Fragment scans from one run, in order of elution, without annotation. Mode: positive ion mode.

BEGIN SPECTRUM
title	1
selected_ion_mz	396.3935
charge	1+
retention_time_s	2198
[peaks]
134.999|194  207.107|185  223.205|430  268.200|279
278.832|189  306.300|588  311.944|191  336.225|584
378.447|999  379.252|296
END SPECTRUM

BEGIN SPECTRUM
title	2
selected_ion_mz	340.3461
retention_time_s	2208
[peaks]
185.127|27  228.209|27  241.270|31  242.275|37
256.250|34  284.297|45  303.288|36  305.366|434
322.365|83  323.255|999
END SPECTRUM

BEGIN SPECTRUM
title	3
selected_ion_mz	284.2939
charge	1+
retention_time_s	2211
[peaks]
178.217|29  185.153|31  199.196|30  213.230|29
227.185|25  248.237|519  249.219|133  265.332|30
266.254|999  267.251|237
END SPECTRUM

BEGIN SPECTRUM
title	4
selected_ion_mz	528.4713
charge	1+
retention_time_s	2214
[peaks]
408.319|139  443.457|204  456.330|240  465.366|383
468.271|232  470.559|518  483.246|358  510.293|617
511.425|999  512.464|159
END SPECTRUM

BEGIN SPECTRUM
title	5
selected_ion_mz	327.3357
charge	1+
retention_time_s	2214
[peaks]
98.984|999  133.087|51  152.026|46  153.070|157
164.922|44  171.081|51  174.992|192  215.068|79
229.103|57  233.035|154
END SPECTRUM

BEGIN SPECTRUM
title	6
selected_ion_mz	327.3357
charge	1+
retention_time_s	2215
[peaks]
166.093|34  175.109|86  197.120|87  245.189|36
250.994|999  281.352|151  292.184|61  309.338|276
310.294|33  327.331|586
END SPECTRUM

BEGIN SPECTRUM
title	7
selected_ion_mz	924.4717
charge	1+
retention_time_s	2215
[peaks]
124.937|137  142.948|100  509.203|999  735.494|38
837.442|329
END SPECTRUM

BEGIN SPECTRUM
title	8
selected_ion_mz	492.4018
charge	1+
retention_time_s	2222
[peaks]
270.172|466  407.034|22  432.248|32  434.221|22
447.353|999  474.292|63  475.287|26
END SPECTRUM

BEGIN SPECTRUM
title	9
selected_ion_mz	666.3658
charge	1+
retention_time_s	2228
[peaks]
215.142|32  223.051|43  271.205|72  279.114|94
335.176|105  433.153|59  453.121|81  509.184|387
565.246|126  621.309|999
END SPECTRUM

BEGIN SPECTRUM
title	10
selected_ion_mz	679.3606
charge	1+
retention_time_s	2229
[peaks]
176.126|186  341.390|178  465.282|194  542.736|188
586.545|280  591.370|207  619.244|181  623.459|276
646.564|177  661.368|999
END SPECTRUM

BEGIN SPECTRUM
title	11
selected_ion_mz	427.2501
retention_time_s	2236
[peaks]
111.077|47  129.008|153  178.959|267  247.019|422
260.994|426  269.168|999  287.165|242  329.184|407
382.368|43  409.418|44
END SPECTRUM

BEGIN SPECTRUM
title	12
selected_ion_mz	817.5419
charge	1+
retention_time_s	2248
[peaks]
359.228|124  457.196|599  481.214|999  680.254|120
719.486|139  720.985|105  754.670|100  758.669|228
776.735|284  799.560|566
END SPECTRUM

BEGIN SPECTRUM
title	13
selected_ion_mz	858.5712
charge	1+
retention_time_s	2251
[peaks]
120.966|151  184.073|145  207.997|999  509.202|105
531.184|27  549.198|27  651.533|149  673.514|351
760.431|43  771.487|66
END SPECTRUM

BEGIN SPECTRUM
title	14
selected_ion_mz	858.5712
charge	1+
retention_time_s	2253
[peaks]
207.947|116  509.324|163  549.460|44  651.647|312
673.527|999  674.277|47  691.569|74  760.599|178
771.580|654  799.032|62
END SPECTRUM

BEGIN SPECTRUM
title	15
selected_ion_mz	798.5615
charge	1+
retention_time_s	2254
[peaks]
146.981|493  184.073|667  379.125|53  442.351|61
541.318|64  544.945|54  615.495|999  627.368|62
671.451|64  678.451|57
END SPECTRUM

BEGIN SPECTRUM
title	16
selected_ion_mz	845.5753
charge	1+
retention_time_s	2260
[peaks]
106.858|23  163.111|548  184.072|70  219.174|999
346.176|70  364.186|254  470.226|119  526.298|28
576.268|25  662.484|83
END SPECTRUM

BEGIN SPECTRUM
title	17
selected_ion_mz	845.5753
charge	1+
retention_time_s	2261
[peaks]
219.174|68  470.246|82  526.253|107  576.284|53
632.485|284  688.353|999  688.975|33  744.487|59
786.561|68  827.646|23
END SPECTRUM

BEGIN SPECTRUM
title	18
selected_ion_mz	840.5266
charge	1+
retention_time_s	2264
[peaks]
341.277|178  482.393|95  588.368|198  606.348|444
655.539|209  681.590|179  699.672|184  779.575|157
804.539|140  822.618|999
END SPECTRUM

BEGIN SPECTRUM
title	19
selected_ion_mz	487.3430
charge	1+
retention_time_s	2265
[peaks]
206.092|40  208.038|49  348.329|334  349.392|31
386.363|82  404.404|220  442.442|37  469.388|719
470.369|999  471.404|144
END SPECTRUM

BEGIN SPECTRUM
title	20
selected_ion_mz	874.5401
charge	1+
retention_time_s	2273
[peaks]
689.570|999  773.505|75  776.721|72  784.069|82
787.610|596  815.771|162  856.519|748  857.736|90
864.880|72  865.490|72
END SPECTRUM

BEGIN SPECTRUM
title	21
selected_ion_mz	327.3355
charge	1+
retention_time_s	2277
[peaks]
174.938|99  197.114|45  239.132|38  250.957|999
253.161|46  267.113|53  281.180|246  295.181|40
299.289|69  309.254|225
END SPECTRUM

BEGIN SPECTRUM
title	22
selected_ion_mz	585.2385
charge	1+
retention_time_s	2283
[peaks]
211.121|212  339.998|126  568.175|999
END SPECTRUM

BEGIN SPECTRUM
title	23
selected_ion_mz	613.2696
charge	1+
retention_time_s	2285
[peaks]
497.437|391  506.387|695  525.107|425  526.158|576
527.741|458  531.344|472  549.660|999  594.525|333
595.788|711  611.298|504
END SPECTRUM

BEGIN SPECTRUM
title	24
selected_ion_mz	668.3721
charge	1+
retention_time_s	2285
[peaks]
279.111|33  280.120|39  336.179|31  435.157|34
510.187|185  511.191|232  566.250|54  567.255|120
622.311|130  623.315|999
END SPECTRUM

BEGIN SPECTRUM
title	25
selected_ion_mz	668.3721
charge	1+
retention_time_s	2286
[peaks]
339.349|20  483.685|27  570.612|36  583.171|20
607.057|31  622.514|148  623.365|999  624.055|50
650.561|63
END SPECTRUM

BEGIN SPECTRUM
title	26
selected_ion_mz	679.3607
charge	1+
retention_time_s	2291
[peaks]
310.335|164  339.177|139  341.153|168  459.117|340
577.825|172  616.542|132  619.611|184  661.793|999
662.479|666  669.933|244
END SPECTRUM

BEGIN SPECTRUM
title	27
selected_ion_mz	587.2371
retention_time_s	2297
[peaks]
211.141|129  212.179|53  213.226|56  340.072|47
341.065|46  342.069|89  568.357|66  569.401|312
570.250|999
END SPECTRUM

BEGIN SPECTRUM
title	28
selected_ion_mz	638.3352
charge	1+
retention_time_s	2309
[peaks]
147.116|135  337.022|493  338.026|226  393.085|446
394.088|366  469.120|127  470.119|154  525.182|257
526.182|851  582.246|999
END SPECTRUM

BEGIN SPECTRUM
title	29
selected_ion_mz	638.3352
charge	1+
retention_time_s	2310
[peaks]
526.243|27  581.444|216  582.291|999
END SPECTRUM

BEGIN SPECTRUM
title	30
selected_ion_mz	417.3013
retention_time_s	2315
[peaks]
170.122|100  206.034|242  212.269|31  214.254|29
278.262|56  334.237|503  400.278|999
END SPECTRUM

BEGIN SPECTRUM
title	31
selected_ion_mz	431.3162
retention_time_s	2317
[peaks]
170.005|86  205.968|206  208.925|40  226.236|38
228.241|29  292.320|39  318.869|234  320.877|554
348.220|500  414.266|999
END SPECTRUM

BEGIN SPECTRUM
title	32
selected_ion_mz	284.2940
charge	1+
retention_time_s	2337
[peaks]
164.108|23  192.243|24  199.236|25  213.261|28
247.244|41  248.245|539  249.202|128  265.290|36
266.258|999  267.234|235
END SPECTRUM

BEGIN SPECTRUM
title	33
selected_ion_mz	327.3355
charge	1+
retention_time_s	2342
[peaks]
137.092|44  174.902|60  235.119|40  250.952|999
253.254|49  267.168|56  271.244|78  281.265|170
309.227|167  311.199|51
END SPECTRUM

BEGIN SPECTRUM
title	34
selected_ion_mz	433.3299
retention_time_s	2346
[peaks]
98.984|999  208.069|23  208.952|184  210.949|241
212.946|35  320.919|40  322.915|27  350.241|54
416.288|70
END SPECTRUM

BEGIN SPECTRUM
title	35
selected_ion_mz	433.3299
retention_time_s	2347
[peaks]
208.918|63  210.926|118  293.249|53  307.183|61
318.970|103  320.898|999  322.934|718  350.343|70
415.400|45  416.303|135
END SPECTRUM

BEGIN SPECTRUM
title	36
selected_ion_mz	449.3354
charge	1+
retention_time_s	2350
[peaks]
181.010|266  239.191|212  265.129|249  291.158|230
351.265|203  389.408|272  393.136|999  421.484|303
430.056|223  432.679|658
END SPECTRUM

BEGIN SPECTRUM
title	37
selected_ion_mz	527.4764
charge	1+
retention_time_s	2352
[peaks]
386.344|234  395.314|135  437.403|214  464.445|108
467.236|174  482.450|490  509.348|999  510.483|403
511.293|107  518.603|176
END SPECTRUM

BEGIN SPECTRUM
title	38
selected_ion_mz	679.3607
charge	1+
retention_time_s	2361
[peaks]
291.243|215  395.279|214  529.296|203  550.870|201
576.739|234  621.521|894  633.742|246  661.513|999
662.603|989  670.829|249
END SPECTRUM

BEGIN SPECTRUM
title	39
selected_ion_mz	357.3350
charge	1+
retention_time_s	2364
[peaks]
113.130|141  115.096|164  133.009|156  245.273|446
283.264|103  285.342|317  311.689|181  315.271|82
339.378|999  340.295|173
END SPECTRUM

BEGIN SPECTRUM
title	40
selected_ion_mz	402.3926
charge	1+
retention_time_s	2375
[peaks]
118.041|999  128.954|146  135.039|211  136.043|109
242.240|109  279.152|120  283.263|690  309.124|116
384.332|464
END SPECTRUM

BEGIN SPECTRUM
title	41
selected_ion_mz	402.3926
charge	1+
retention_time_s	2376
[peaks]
248.238|160  283.325|980  297.263|277  339.321|222
357.317|327  363.094|225  364.435|169  366.440|569
384.419|999  385.251|335
END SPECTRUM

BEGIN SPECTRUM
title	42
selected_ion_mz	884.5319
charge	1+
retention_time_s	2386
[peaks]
623.583|24  624.615|132  697.591|117  698.575|143
699.576|999  786.710|21  797.529|269  866.505|60
END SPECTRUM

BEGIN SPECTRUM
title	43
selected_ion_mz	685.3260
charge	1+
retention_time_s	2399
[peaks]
341.092|105  342.098|72  355.180|78  356.099|145
429.119|533  430.100|999  621.664|76  627.434|55
667.354|177  668.313|97
END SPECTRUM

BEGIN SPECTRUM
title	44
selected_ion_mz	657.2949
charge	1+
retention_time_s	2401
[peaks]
274.061|71  292.066|172  454.195|62  521.662|60
572.295|35  597.554|49  622.236|999  639.218|101
640.243|931  647.624|38
END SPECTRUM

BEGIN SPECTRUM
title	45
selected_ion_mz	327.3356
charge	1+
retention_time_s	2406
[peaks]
174.974|168  177.074|107  239.084|53  250.997|999
263.315|59  264.049|103  267.269|93  281.311|300
282.980|81  309.269|238
END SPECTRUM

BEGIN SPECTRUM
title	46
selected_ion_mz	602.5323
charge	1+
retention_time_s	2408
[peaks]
246.959|20  392.174|22  466.018|27  473.113|22
539.518|999  540.320|21  544.305|28  557.576|479
584.419|117
END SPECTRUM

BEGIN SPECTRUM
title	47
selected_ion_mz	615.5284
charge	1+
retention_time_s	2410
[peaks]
357.033|413  455.239|393  475.204|330  479.049|337
517.786|421  541.330|429  554.764|450  557.500|999
570.469|562  597.614|337
END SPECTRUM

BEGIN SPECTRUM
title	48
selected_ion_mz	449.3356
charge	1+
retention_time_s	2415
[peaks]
319.769|214  351.297|157  361.341|311  393.231|295
395.441|185  404.216|169  413.506|166  427.045|228
431.459|999  432.335|575
END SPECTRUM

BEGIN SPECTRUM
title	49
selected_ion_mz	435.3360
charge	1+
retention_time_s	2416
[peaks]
128.108|50  210.955|87  212.994|60  276.147|77
291.147|87  320.848|353  322.886|999  323.959|80
324.923|343  417.380|113
END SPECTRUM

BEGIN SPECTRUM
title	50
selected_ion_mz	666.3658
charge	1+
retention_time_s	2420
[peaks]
223.051|47  227.200|32  271.205|75  279.113|84
335.176|114  433.152|61  453.120|78  509.184|420
565.247|110  621.309|999
END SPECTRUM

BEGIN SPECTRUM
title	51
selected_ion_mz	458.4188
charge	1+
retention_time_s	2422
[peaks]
156.104|30  174.080|296  206.014|19  325.278|867
326.331|36  375.276|22  440.364|70  441.364|74
442.312|49  458.422|999
END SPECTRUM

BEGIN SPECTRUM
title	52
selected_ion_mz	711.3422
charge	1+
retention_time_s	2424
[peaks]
417.312|343  530.729|400  590.815|423  591.703|427
613.637|999  626.271|427  665.477|507  666.379|485
693.606|554  694.474|858
END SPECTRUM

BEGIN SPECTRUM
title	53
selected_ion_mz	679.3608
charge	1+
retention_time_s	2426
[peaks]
375.379|216  395.274|204  549.372|223  575.281|217
594.466|532  633.531|210  643.547|299  656.080|212
661.396|999  662.589|870
END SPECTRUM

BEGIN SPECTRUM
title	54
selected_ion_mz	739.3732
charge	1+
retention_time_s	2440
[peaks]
375.221|999  376.262|329  597.512|831  598.588|380
615.435|182  641.647|251  681.360|260  694.351|757
720.586|480  721.404|362
END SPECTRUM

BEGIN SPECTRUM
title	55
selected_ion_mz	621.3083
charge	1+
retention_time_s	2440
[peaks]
215.142|65  223.051|90  271.205|146  279.114|121
335.176|92  415.178|58  433.152|300  453.120|99
509.184|173  621.304|999
END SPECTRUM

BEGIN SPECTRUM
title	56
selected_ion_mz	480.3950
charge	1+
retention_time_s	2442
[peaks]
434.419|138  435.330|999  435.990|24  462.340|30
END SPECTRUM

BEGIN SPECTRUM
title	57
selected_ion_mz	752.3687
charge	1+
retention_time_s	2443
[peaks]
184.127|411  473.469|386  609.780|221  610.590|999
611.539|289  653.568|561  667.394|278  690.013|312
734.574|665  735.548|223
END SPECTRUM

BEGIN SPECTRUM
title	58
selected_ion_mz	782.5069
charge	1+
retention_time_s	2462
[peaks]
184.073|192  219.174|999  260.164|497  303.169|219
346.175|326
END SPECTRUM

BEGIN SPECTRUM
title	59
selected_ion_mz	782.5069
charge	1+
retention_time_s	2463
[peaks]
184.059|21  219.101|69  260.113|358  303.103|69
346.130|342  564.367|999  641.622|28  723.470|66
764.720|22
END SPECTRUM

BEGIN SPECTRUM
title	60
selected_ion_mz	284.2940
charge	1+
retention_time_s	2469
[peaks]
142.169|28  171.212|29  227.240|43  247.197|26
248.207|565  249.219|108  265.293|33  266.210|999
267.276|210  284.291|891
END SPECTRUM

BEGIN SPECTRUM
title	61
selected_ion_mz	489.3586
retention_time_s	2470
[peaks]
206.027|44  208.035|69  327.231|32  350.357|360
351.426|31  388.285|84  406.315|257  471.403|722
472.360|999  473.357|168
END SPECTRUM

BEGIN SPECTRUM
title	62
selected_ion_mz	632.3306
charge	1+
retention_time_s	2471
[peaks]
163.091|753  439.099|189  547.050|840  552.685|213
562.391|577  572.342|599  574.658|330  576.364|999
588.010|361  614.495|301
END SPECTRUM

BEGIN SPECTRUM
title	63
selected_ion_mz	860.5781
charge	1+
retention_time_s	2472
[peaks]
652.680|53  653.590|55  673.573|67  674.632|201
675.558|999  719.638|103  722.663|79  762.669|126
773.548|279  842.674|125
END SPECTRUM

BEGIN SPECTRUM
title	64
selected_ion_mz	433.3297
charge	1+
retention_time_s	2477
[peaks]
85.092|192  127.124|535  141.077|595  275.104|969
289.116|999  293.143|174  307.198|211  320.949|218
322.935|180  416.300|121
END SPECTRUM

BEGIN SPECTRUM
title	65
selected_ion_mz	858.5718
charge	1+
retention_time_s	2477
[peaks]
91.054|50  105.069|47  110.021|45  119.085|44
120.966|173  184.073|83  207.997|999  651.530|121
673.513|430  771.493|51
END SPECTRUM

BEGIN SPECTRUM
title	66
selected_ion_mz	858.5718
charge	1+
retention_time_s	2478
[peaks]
207.978|59  651.513|132  673.562|999  760.546|103
771.533|397  799.754|21  840.881|26
END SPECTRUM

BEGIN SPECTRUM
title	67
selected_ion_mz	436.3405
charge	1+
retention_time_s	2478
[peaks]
98.984|999  149.023|215  154.123|202  155.125|80
171.149|152  172.152|57  172.169|397  210.951|85
212.948|74  434.299|61
END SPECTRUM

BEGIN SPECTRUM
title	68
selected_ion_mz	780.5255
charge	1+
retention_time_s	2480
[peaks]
335.982|163  522.528|198  639.616|999  661.322|214
710.543|178  720.672|175  737.082|383  762.585|740
763.465|217  771.979|198
END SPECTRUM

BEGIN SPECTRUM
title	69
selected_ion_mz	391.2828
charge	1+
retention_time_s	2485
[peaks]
135.043|324  142.992|291  148.970|999  237.056|292
261.182|570  279.076|782  309.096|387  311.312|309
332.970|558  374.340|510
END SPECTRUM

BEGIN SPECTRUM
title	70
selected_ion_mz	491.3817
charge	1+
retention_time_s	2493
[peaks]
208.021|45  210.012|71  350.376|260  390.290|82
408.254|249  446.353|171  472.317|44  473.337|792
474.358|999  491.389|710
END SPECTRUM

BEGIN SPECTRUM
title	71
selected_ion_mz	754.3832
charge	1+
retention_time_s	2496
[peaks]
498.480|147  571.637|144  613.582|190  633.725|169
655.525|999  656.644|325  694.602|179  695.400|173
708.097|221  736.287|394
END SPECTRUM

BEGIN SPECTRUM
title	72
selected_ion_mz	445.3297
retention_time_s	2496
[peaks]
149.023|131  154.041|85  170.096|69  206.073|254
207.081|17  306.314|65  359.026|45  362.259|355
428.307|504  445.333|999
END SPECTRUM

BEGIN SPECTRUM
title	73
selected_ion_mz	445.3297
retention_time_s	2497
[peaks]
139.051|78  141.141|72  170.089|45  206.128|193
307.322|172  362.263|395  409.321|55  427.351|48
428.341|999  429.332|237
END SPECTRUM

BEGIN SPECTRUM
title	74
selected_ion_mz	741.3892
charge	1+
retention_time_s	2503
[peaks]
437.380|98  599.521|171  643.396|141  678.280|999
681.508|679  682.553|206  683.593|93  696.817|110
722.856|190  723.677|189
END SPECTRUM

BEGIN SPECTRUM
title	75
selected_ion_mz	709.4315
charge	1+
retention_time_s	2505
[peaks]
262.229|324  263.208|259  489.368|232  528.603|999
529.780|254  589.557|466  611.622|702  664.625|348
690.526|280  691.607|458
END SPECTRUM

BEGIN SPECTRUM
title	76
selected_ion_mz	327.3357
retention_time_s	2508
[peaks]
175.089|96  181.176|49  242.083|50  251.015|999
267.295|47  281.316|245  283.312|57  285.003|47
309.247|157  310.217|141
END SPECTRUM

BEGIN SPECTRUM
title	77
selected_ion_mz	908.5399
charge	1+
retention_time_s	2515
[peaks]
649.547|381  723.720|76  724.580|999  725.551|28
811.648|58  824.540|113  891.619|71  901.041|21
908.553|32
END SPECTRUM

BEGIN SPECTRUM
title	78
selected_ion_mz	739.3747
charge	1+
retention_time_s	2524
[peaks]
375.350|246  556.327|222  597.419|292  598.534|224
640.924|173  641.629|207  693.627|502  694.382|999
720.641|331  721.542|579
END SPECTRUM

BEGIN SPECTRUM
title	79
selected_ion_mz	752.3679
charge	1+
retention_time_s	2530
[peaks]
361.279|344  392.356|331  611.647|558  653.613|999
654.508|630  692.594|399  693.607|304  733.700|659
734.676|787  743.651|505
END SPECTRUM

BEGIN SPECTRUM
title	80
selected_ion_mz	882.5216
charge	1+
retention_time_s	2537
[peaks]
313.356|45  367.288|77  368.338|105  623.548|202
624.565|999  642.523|64  697.682|111  698.640|83
699.661|660  797.633|316
END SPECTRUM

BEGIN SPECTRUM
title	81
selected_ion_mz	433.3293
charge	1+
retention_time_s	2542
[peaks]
127.083|391  141.133|271  149.059|99  275.074|982
289.152|999  293.236|138  307.237|87  319.033|57
320.883|627  322.912|465
END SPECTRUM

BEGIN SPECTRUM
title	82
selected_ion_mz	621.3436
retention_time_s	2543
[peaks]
161.094|36  225.011|171  229.152|102  239.023|164
281.072|45  337.171|155  351.310|38  415.198|999
433.230|30  565.299|236
END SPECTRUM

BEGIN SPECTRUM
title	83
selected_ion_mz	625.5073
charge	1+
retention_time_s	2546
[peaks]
183.063|179  199.010|171  200.225|273  313.301|596
314.217|999  315.347|540  341.216|162  368.384|299
369.293|176  607.596|196
END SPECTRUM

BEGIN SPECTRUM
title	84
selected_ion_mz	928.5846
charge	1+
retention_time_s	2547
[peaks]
268.979|33  286.990|999  287.993|145  305.000|42
623.502|86
END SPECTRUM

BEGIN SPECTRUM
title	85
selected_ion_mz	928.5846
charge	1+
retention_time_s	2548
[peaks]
286.940|856  287.942|122  623.557|999  624.402|35
663.615|43  664.598|99  671.327|36  883.565|46
910.679|20  928.575|335
END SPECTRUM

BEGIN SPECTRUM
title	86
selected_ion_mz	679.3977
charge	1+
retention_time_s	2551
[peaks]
341.095|113  545.420|92  569.481|88  605.495|91
616.281|147  617.535|89  621.388|999  660.621|201
661.548|258  662.510|296
END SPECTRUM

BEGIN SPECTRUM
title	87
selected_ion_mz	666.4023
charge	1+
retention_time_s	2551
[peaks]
227.200|117  271.205|67  279.114|90  281.284|47
335.176|114  433.152|65  453.121|84  509.185|426
565.247|126  621.309|999
END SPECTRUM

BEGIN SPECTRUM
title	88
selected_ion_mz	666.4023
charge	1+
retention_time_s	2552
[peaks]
152.012|50  267.245|41  273.325|60  281.294|74
291.077|86  309.225|785  311.213|43  621.346|999
648.334|36  649.442|55
END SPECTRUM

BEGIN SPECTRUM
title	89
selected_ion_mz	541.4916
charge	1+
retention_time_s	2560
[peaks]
201.081|214  407.324|305  451.522|155  478.443|199
481.582|255  496.597|440  508.289|137  523.676|999
524.649|369  532.961|191
END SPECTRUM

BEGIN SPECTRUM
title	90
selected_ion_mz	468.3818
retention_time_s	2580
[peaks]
309.154|424  310.337|21  311.174|132  329.150|475
365.251|999  367.192|532  395.412|25  423.293|167
450.479|62  451.393|51
END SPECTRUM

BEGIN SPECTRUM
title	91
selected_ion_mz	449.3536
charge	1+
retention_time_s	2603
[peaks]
85.098|285  141.098|999  142.084|564  289.086|311
290.108|738  291.139|834  307.165|264  308.182|699
309.222|937  431.339|643
END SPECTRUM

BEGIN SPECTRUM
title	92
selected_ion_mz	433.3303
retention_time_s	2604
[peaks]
98.984|999  149.023|168  170.096|100  208.069|259
208.953|220  210.950|292  292.300|46  320.919|42
350.242|503  416.289|499
END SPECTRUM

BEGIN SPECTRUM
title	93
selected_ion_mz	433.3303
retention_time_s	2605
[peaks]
141.064|142  208.037|165  210.924|132  275.149|290
289.124|239  320.924|999  322.907|727  350.213|380
416.326|789  433.335|596
END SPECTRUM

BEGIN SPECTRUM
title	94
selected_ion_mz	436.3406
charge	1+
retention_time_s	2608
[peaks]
171.101|29  322.883|109  323.918|20  324.913|110
326.890|20  391.216|999  418.368|39  419.376|36
END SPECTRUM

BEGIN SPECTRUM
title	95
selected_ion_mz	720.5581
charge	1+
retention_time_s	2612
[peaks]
184.118|539  437.151|325  480.499|435  622.604|776
623.644|333  665.368|999  680.255|825  701.946|847
703.498|417  712.148|325
END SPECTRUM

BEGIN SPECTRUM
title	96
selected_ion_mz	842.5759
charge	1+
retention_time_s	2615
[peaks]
184.024|223  509.383|104  524.531|216  622.463|999
657.817|76  662.561|495  663.276|87  806.564|314
824.634|552  825.434|88
END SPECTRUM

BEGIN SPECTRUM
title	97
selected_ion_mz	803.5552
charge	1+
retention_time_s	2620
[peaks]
203.116|41  204.111|39  219.073|652  220.065|484
221.067|141  562.266|32  617.276|27  730.400|139
784.728|65  786.328|999
END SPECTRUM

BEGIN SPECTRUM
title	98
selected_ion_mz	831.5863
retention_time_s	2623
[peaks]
204.220|91  219.140|999  220.155|746  221.150|198
624.455|95  645.791|106  646.523|758  744.460|360
768.620|144  813.674|144
END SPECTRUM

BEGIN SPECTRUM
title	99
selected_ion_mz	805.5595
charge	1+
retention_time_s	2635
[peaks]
184.018|140  339.145|176  479.696|121  538.465|122
588.517|999  623.678|155  679.628|183  707.725|177
764.021|122  787.675|690
END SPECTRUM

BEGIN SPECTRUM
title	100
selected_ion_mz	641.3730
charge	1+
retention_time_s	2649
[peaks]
195.086|382  267.178|196  365.396|921  383.387|165
560.943|160  578.594|453  581.426|253  591.305|163
623.701|999  624.596|264
END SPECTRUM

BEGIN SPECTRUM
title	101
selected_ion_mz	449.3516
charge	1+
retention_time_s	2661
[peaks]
100.101|187  141.107|816  142.112|578  143.147|275
289.102|427  290.208|999  291.243|742  308.181|296
309.248|324  431.477|191
END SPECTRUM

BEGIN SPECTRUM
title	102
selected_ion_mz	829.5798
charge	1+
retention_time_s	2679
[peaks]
123.150|53  184.073|789  185.076|109  204.193|52
219.174|999  230.891|47  271.338|52  485.255|49
659.086|48  815.376|48
END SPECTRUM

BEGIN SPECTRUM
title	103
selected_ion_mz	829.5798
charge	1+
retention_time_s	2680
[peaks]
184.040|182  203.139|123  219.038|999  483.375|77
688.466|57  731.569|63  742.536|295  744.517|91
773.473|54  811.573|122
END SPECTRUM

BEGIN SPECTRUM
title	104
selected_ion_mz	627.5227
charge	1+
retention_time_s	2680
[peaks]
269.191|49  270.151|78  339.280|379  340.252|999
341.265|655  345.326|21  394.400|38  395.311|22
END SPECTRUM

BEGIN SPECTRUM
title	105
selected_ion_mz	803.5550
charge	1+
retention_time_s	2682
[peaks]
220.080|527  459.178|523  565.441|499  662.631|999
678.489|348  717.536|277  758.003|322  760.732|363
771.444|286  786.624|713
END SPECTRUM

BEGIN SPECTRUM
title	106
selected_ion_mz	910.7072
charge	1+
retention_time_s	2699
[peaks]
283.062|89  284.092|66  285.097|78  628.630|85
647.607|115  648.631|292  649.648|336  650.537|999
724.495|50  725.624|760
END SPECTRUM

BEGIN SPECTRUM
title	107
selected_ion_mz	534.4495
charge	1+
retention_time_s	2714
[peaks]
433.999|216  456.340|117  460.680|173  462.346|187
489.312|305  498.445|129  506.340|117  516.317|999
517.378|304  525.031|246
END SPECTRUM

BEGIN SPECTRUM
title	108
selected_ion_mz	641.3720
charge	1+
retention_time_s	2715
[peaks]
219.177|276  277.105|158  293.209|154  301.326|345
355.344|450  395.346|185  526.113|341  565.571|248
622.603|999  623.945|468
END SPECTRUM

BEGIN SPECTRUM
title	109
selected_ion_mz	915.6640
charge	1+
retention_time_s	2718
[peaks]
266.014|144  469.347|999  497.256|102  593.452|207
626.575|107  651.915|206  680.498|189  897.590|261
912.713|136  914.132|436
END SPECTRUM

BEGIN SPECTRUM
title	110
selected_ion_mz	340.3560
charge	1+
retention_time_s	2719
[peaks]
97.066|553  110.150|573  121.015|799  123.000|680
135.013|809  138.181|999  190.982|598  206.180|581
226.091|907  280.347|529
END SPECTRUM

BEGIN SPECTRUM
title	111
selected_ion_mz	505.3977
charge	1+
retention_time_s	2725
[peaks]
221.059|69  315.209|101  343.247|172  379.297|149
407.208|127  447.243|139  459.300|95  460.450|999
462.412|176  488.364|295
END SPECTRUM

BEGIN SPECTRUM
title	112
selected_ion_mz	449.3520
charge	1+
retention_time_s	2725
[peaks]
85.105|116  141.003|389  142.045|484  289.112|346
290.106|999  291.090|779  308.193|63  309.233|143
313.290|73  431.438|133
END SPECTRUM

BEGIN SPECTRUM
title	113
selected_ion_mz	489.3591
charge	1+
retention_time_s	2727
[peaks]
206.037|59  208.092|95  350.364|394  351.424|53
388.376|84  406.358|201  436.490|21  471.429|696
472.376|999  473.347|136
END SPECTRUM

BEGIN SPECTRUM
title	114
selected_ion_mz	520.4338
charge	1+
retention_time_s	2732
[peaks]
140.063|104  145.946|82  193.208|83  263.165|139
333.258|203  475.242|114  476.482|133  484.685|121
502.482|999  503.416|381
END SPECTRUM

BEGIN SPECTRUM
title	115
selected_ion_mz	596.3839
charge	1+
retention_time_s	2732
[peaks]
383.140|97  439.202|999  495.264|615  551.328|118
END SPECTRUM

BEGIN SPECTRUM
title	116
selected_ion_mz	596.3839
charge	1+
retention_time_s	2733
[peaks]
181.196|41  524.267|41  551.483|999  578.329|111
END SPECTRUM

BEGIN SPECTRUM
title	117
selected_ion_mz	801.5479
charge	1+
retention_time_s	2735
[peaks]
219.850|191  513.252|240  570.250|153  631.666|131
655.428|156  682.669|175  687.756|141  742.502|999
783.572|301  784.251|166
END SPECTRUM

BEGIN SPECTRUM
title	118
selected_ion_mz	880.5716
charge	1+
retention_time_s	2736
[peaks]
183.969|999  184.981|243  185.976|55  568.495|23
569.380|44  570.354|22  695.497|48  708.450|66
792.653|31  793.622|105
END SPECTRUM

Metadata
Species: Mus musculus
Acquired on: LTQ Orbitrap Velos
Treatment: mock (PBS)
Material: brain cortex
Method: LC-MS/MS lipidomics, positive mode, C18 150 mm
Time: 4 days
Strain: C57BL/6J
Extract: MPLEx chloroform/methanol, lipid phase
Title: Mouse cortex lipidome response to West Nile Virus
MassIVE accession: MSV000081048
